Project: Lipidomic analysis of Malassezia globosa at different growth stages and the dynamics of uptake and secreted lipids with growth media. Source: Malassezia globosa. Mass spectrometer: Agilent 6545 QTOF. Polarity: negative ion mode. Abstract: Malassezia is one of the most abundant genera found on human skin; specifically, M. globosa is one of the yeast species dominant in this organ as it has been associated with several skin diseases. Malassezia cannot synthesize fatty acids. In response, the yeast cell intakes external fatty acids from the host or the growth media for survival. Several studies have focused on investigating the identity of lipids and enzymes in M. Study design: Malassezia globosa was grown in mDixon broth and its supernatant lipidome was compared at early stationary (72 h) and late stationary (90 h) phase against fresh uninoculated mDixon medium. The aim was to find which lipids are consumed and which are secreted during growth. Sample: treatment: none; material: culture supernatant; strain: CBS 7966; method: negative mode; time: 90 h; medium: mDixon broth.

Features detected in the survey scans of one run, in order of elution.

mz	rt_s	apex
421.228	440	1.9e3
395.263	440	1.8e3
413.256	440	1.7e3
597.475	440	1.7e3
323.222	440	1.6e3
583.478	440	1.3e3
489.279	440	1.3e3
256.268	440	1.2e3
463.328	440	1.1e3
239.096	440	1.1e3
355.160	440	9.2e2
449.312	440	9.0e2
386.242	440	2.1e3
459.258	440	1.6e3
297.154	440	1.5e3
425.260	440	1.0e3
353.201	440	9.6e2
422.230	440	9.5e2
451.327	441	2.4e3
165.041	441	1.6e3
313.218	441	1.5e3
223.028	441	2.1e3
313.079	441	1.8e3
139.007	441	1.7e3
451.293	441	1.7e3
438.313	441	1.7e3
410.329	441	1.0e3
281.249	442	2.3e3
107.025	442	1.0e3
457.264	442	9.1e2
109.041	443	1.3e3
442.249	443	1.2e3
112.007	443	9.9e2
443.246	443	1.1e3
201.022	444	1.6e3
156.014	444	1.2e3
175.004	444	2.4e3
249.021	444	1.8e3
175.021	444	1.4e3
982.989	445	1.9e3
176.020	445	9.2e2
174.007	445	2.0e3
232.012	445	1.6e3
219.029	445	1.6e3
174.025	445	1.1e3
187.004	446	2.1e3
246.027	446	1.1e3
515.323	446	1.7e3
514.326	446	1.5e3
488.314	447	1.5e3
146.012	447	1.3e3
186.007	448	1.5e3
248.025	448	1.5e3
486.313	448	2.4e3
233.009	449	1.6e3
206.015	449	9.2e2
531.318	449	9.1e2
113.003	449	1.3e3
700.518	449	1.0e3
149.005	449	9.5e2
147.009	449	1.9e3
263.035	450	9.5e2
133.011	451	2.2e3
468.265	451	1.3e3
415.323	451	1.1e3
313.219	451	9.9e2
451.294	452	1.4e3
415.269	452	1.3e3
369.264	452	1.2e3
299.027	452	1.2e3
456.265	452	9.6e2
265.148	452	1.9e3
484.277	452	1.7e3
457.300	452	1.6e3
315.078	452	1.4e3
109.041	452	1.2e3
723.562	452	1.0e3
314.081	452	2.2e3
485.274	452	2.1e3
327.256	452	1.8e3
421.228	452	1.7e3
412.258	452	1.7e3
297.047	452	1.2e3
414.270	452	1.2e3
489.280	452	1.1e3
649.506	452	1.1e3
457.263	452	1.0e3
676.521	452	9.6e2
463.327	452	9.3e2
413.254	453	2.5e3
409.280	453	2.2e3
297.155	453	2.1e3
410.330	453	1.5e3
677.519	453	1.3e3
399.258	453	1.3e3
381.234	453	1.2e3
309.176	453	1.2e3
275.169	453	1.1e3
327.292	453	1.0e3
349.237	453	2.1e3
